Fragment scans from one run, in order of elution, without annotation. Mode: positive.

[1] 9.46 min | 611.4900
121.101; 15
147.117; 14
159.117; 17
173.135; 17
175.149; 13
241.195; 32
259.206; 98
260.209; 20
333.241; 83
335.257; 100
336.263; 24
337.263; 14
355.068; 19
356.073; 27
357.073; 16
519.421; 29
537.427; 22
592.259; 42
592.281; 14
593.266; 27
593.455; 88
594.457; 34

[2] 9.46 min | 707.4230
184.072; 100

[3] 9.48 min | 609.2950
221.087; 7
241.195; 8
259.206; 18
281.050; 7
333.242; 16
335.258; 21
355.069; 26
356.069; 9
531.240; 16
549.253; 8
550.253; 7
559.232; 11
577.244; 9
591.261; 100
592.264; 36
593.267; 6
593.457; 17
594.465; 7

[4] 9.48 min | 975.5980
974.553; 7
975.564; 100
975.738; 1

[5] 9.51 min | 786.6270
184.075; 100
185.078; 6
335.261; 2
385.176; 2
609.451; 4
747.365; 6
748.367; 2
768.515; 1
770.541; 2
772.546; 1

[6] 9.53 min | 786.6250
184.074; 100
185.078; 6
275.199; 1
335.261; 4
385.181; 2
425.217; 1
489.361; 1
609.451; 4
610.456; 1
747.366; 5
748.372; 2
768.512; 1
770.540; 2
772.554; 1

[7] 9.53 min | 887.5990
547.229; 2
548.238; 7
591.261; 19
592.264; 7
593.263; 2
607.254; 10
608.260; 33
609.269; 100
610.274; 36
611.273; 10
859.565; 2
869.562; 4

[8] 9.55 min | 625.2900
159.115; 6
219.176; 40
275.200; 28
276.202; 6
335.258; 50
336.257; 8
349.239; 23
455.363; 6
521.247; 16
538.260; 60
539.262; 27
565.245; 44
566.250; 31
581.253; 9
581.275; 24
582.281; 7
607.254; 37
608.262; 15
609.259; 6
609.452; 100
610.456; 51
611.460; 6

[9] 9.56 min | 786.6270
184.074; 100
185.078; 5
219.177; 2
275.203; 2
335.258; 4
349.239; 1
385.179; 1
609.451; 8
610.457; 2
747.364; 3
748.367; 1
768.521; 1
769.518; 1
770.531; 2
772.552; 1

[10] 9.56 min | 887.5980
547.233; 2
548.232; 6
591.261; 18
592.265; 7
607.255; 11
608.260; 29
609.270; 100
610.274; 38
611.274; 9
869.553; 3

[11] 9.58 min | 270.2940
57.070; 4
71.086; 14
158.155; 100
159.158; 10

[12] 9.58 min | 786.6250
184.074; 100
185.076; 7
186.080; 1
335.258; 4
349.236; 2
529.386; 1
609.450; 6
610.452; 2
747.363; 2
748.368; 1
768.513; 2
770.534; 2

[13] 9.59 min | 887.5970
547.234; 5
548.236; 4
549.243; 3
591.262; 17
592.265; 5
607.256; 11
608.258; 25
609.270; 100
610.273; 37
611.276; 9
858.566; 2
869.560; 2
870.556; 2

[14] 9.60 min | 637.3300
133.090; 1
283.264; 1
311.294; 3
393.089; 2
469.360; 1
525.180; 11
526.179; 2
559.241; 2
560.232; 1
581.243; 100
582.246; 31
583.252; 5
619.258; 5
620.258; 2
621.654; 1
623.519; 2

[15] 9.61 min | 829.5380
184.074; 100

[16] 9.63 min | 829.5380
184.074; 100

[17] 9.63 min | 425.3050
281.134; 7
301.144; 8
315.119; 10
365.196; 44
366.197; 8
385.179; 100
386.183; 24

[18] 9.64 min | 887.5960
547.238; 2
548.236; 6
549.243; 2
591.260; 15
592.265; 7
607.255; 9
608.260; 26
609.270; 100
610.274; 34
611.276; 8
869.555; 2
870.559; 2

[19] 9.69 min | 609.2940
89.060; 4
133.087; 10
221.085; 20
222.083; 6
266.998; 4
281.051; 17
282.049; 3
283.264; 6
355.070; 80
356.070; 26
357.071; 16
415.037; 3
463.308; 3
489.053; 5
531.244; 16
532.244; 4
559.232; 9
577.242; 3
591.261; 100
591.352; 4
592.265; 40
593.260; 7

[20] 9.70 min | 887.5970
547.235; 4
548.238; 6
549.245; 3
591.259; 17
592.265; 6
607.255; 9
608.261; 33
609.270; 100
610.273; 41
611.276; 7

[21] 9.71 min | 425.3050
281.139; 6
301.142; 4
315.120; 9
343.130; 3
365.194; 32
366.197; 6
383.200; 3
385.178; 100
386.183; 16
387.179; 9

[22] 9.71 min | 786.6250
184.074; 100
185.078; 6
186.080; 1
747.369; 2
768.516; 2
769.516; 1
770.532; 2

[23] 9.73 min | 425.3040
83.087; 3
95.087; 2
239.240; 2
271.206; 6
281.135; 7
301.141; 5
315.119; 4
324.322; 4
343.134; 4
365.193; 35
366.196; 9
367.198; 2
369.150; 2
383.205; 2
385.179; 100
386.183; 28
387.180; 11
409.347; 3

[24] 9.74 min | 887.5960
547.238; 3
548.235; 7
549.244; 3
591.260; 16
592.266; 7
607.255; 10
608.259; 30
609.269; 100
610.273; 35
611.276; 7
858.560; 3

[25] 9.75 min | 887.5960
547.233; 4
548.236; 6
549.245; 3
591.259; 19
592.235; 2
592.264; 8
607.253; 11
608.258; 32
609.270; 100
610.273; 42
611.278; 8
858.557; 2

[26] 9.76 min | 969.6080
968.559; 1
969.469; 1
969.575; 100
969.672; 3

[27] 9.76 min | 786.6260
184.074; 100
185.079; 6
210.977; 1
770.537; 2

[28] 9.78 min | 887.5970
547.238; 2
548.238; 5
591.260; 16
592.265; 6
607.255; 10
608.259; 30
609.270; 100
610.273; 35
611.275; 9
858.564; 2
869.561; 2

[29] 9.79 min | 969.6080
968.535; 1
968.577; 1
968.656; 1
969.471; 1
969.576; 100
969.668; 4
969.762; 1

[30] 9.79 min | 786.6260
184.074; 100
185.077; 6
747.370; 1
768.508; 1
770.526; 1
771.529; 1

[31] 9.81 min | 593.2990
533.255; 100

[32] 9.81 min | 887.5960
547.235; 2
548.241; 4
549.238; 3
591.260; 17
592.263; 7
607.251; 11
608.261; 28
609.270; 100
610.275; 38
611.277; 7
869.549; 3
885.554; 2

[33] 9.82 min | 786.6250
184.074; 100
185.077; 6
186.079; 1
399.212; 1
770.526; 2

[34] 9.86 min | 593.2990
533.255; 100

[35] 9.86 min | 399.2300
57.071; 36
101.097; 33
156.137; 100
185.080; 30
199.074; 93
243.071; 53
244.076; 25
283.264; 74
296.298; 67
297.291; 17
299.159; 36
300.145; 32
311.294; 53
357.149; 87
358.153; 19

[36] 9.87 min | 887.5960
547.234; 2
548.237; 6
591.260; 15
592.263; 6
607.255; 8
608.258; 22
609.270; 100
610.273; 38
611.278; 9
869.550; 3

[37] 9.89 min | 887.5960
547.234; 3
548.237; 5
549.248; 2
591.262; 18
592.262; 6
593.267; 2
607.253; 9
608.260; 29
609.269; 100
610.274; 37
611.277; 9

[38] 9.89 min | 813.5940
184.074; 100
185.078; 7
280.262; 2
534.264; 5
535.270; 18
536.275; 9
618.585; 2
636.592; 14
637.607; 2
654.603; 23
655.602; 3
674.440; 4
714.472; 4
715.475; 2
756.431; 2
796.548; 6
797.555; 2
798.560; 6
799.565; 2

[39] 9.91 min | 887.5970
548.242; 5
549.244; 3
591.262; 17
592.265; 7
607.256; 9
608.262; 27
609.270; 100
610.274; 39
611.276; 9
858.557; 2
869.555; 3

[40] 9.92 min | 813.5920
184.074; 100
185.076; 5
534.260; 4
535.271; 18
536.272; 8
618.585; 2
631.439; 3
636.590; 15
637.605; 3
654.602; 25
655.605; 5
674.435; 4
675.439; 2
714.474; 5
755.424; 5
756.428; 2
757.434; 2
796.547; 7
797.551; 5
798.562; 8
799.561; 2

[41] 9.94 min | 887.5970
547.236; 3
548.238; 6
549.244; 3
591.260; 15
592.261; 6
607.258; 9
608.260; 27
609.270; 100
610.273; 40
611.274; 8
858.557; 2
869.555; 2
870.555; 2

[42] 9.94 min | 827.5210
184.075; 36
519.292; 12
549.273; 7
578.307; 57
579.306; 23
661.391; 21
662.400; 100
663.399; 33
668.618; 12
679.402; 9
691.400; 23
692.398; 9
701.424; 9
702.431; 41
703.421; 23
743.430; 17
744.442; 12
809.479; 23
810.484; 9
811.495; 94
812.500; 49
813.503; 13

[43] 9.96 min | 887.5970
547.235; 2
548.236; 5
549.244; 3
591.259; 16
592.264; 7
607.251; 9
608.260; 30
609.270; 100
610.273; 41
611.277; 9
858.560; 2
869.556; 3

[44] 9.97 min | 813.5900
184.074; 100
185.076; 6
534.261; 5
535.272; 23
536.274; 9
618.580; 2
636.590; 13
637.599; 2
654.601; 23
655.601; 4
674.435; 4
675.426; 4
714.475; 7
715.469; 3
755.437; 3
795.523; 4
796.541; 8
797.552; 4
798.564; 7

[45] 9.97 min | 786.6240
184.074; 100
185.077; 6
335.258; 2
489.358; 1
609.451; 2
611.468; 1
770.534; 2
771.534; 1

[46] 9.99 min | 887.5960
547.234; 3
548.237; 6
549.246; 2
591.261; 14
592.264; 6
607.253; 9
608.261; 25
609.270; 100
610.273; 41
611.274; 10
829.511; 3
858.553; 2

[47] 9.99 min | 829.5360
184.073; 11
385.183; 9
519.294; 13
578.305; 52
579.310; 18
661.391; 18
662.400; 80
663.404; 32
691.402; 19
692.407; 9
701.422; 14
702.430; 79
703.417; 60
704.409; 18
719.436; 13
742.460; 11
743.436; 41
744.439; 18
783.462; 13
811.495; 100
812.498; 63
813.505; 17

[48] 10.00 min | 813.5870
184.074; 100
185.076; 8
534.264; 5
535.272; 27
536.274; 9
636.592; 14
654.599; 22
655.600; 5
714.464; 6
778.542; 4
795.519; 9
796.541; 13
797.545; 4
798.558; 9

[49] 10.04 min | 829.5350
184.075; 7
519.293; 8
578.308; 9
662.397; 8
701.423; 14
702.430; 80
703.411; 100
704.412; 36
705.409; 8
719.435; 11
731.433; 9
741.453; 9
742.460; 27
743.438; 86
744.438; 35
745.441; 10
759.469; 5
783.465; 40
784.468; 20
811.496; 53
812.498; 30
813.505; 11

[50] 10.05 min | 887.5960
547.233; 3
548.237; 6
591.259; 17
592.263; 7
607.253; 11
608.259; 29
609.269; 100
610.272; 39
611.275; 9
858.560; 2
869.553; 2

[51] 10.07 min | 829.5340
184.073; 5
519.292; 8
578.305; 6
701.422; 9
702.425; 12
703.403; 64
704.407; 27
705.410; 11
741.454; 21
742.460; 58
743.440; 93
744.439; 38
745.437; 8
759.463; 14
760.453; 5
771.461; 5
783.463; 100
784.467; 49
785.471; 12
811.494; 49
812.497; 29
813.502; 9

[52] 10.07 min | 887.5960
547.237; 4
548.238; 6
549.245; 2
591.262; 17
592.266; 7
607.256; 11
608.259; 32
609.271; 100
610.274; 43
611.275; 9
858.555; 2

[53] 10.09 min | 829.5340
184.073; 5
519.294; 4
701.423; 4
702.431; 6
703.402; 45
704.406; 17
705.410; 5
741.454; 10
742.459; 22
743.445; 23
744.440; 9
755.466; 3
759.464; 6
760.470; 2
771.460; 4
782.455; 3
783.465; 100
784.468; 48
785.471; 13
811.496; 35
812.498; 22
813.502; 7

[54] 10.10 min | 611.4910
135.116; 13
147.119; 17
161.133; 17
241.195; 27
257.190; 15
259.206; 82
260.210; 15
261.222; 24
333.242; 79
334.245; 21
335.258; 100
336.261; 28
337.274; 16
355.070; 41
356.070; 40
357.068; 27
519.420; 32
520.425; 15
537.430; 23
539.242; 16
593.457; 95
594.459; 43

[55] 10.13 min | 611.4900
147.118; 16
161.134; 17
221.085; 16
241.194; 27
259.206; 64
260.209; 15
261.221; 22
333.242; 76
334.245; 19
335.258; 100
336.261; 21
337.269; 13
355.070; 42
356.071; 41
357.068; 30
519.420; 29
520.422; 10
537.429; 21
539.242; 52
541.387; 11
593.456; 83
594.458; 35

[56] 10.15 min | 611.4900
147.117; 15
159.117; 13
161.133; 12
221.084; 23
241.195; 29
257.189; 14
259.206; 69
260.209; 15
261.222; 21
281.052; 13
333.242; 60
334.250; 12
335.257; 100
355.070; 71
356.071; 76
357.069; 47
358.069; 12
519.420; 22
537.429; 17
539.242; 22
593.457; 72
594.459; 34

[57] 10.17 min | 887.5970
547.235; 3
548.239; 6
549.243; 3
591.261; 17
592.263; 7
593.266; 2
607.258; 10
608.261; 28
609.271; 100
610.275; 41
611.277; 9
869.554; 2

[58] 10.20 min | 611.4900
147.066; 5
221.085; 30
222.086; 15
223.080; 9
259.209; 4
266.997; 8
281.052; 22
282.052; 13
283.049; 9
283.263; 4
335.255; 5
355.070; 100
356.071; 91
357.068; 61
358.069; 14
371.101; 4
372.104; 5
373.098; 4
401.985; 4
415.037; 4
416.039; 7
490.057; 5

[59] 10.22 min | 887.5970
547.236; 3
548.237; 6
549.248; 2
591.261; 17
592.265; 7
593.271; 2
607.254; 10
608.261; 28
609.270; 100
610.273; 39
611.275; 8
858.560; 2
869.549; 2
871.475; 2

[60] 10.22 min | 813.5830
184.074; 100
185.076; 8
534.261; 7
535.271; 49
536.276; 17
636.590; 10
654.602; 17
655.605; 4
778.532; 7
794.528; 4
795.541; 6
796.542; 5

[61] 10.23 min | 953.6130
952.564; 1
953.581; 100
953.675; 6

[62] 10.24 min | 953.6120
952.570; 1
953.481; 1
953.581; 100
953.674; 6

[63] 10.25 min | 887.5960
547.235; 3
548.237; 5
549.236; 2
591.261; 17
592.262; 6
593.269; 2
607.253; 9
608.259; 27
609.270; 100
610.273; 40
611.276; 9
853.476; 2
858.558; 2
869.549; 2
870.556; 2

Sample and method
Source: Camellia sinensis
Study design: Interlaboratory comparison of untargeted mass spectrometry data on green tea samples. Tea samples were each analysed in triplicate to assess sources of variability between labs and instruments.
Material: green tea
Title: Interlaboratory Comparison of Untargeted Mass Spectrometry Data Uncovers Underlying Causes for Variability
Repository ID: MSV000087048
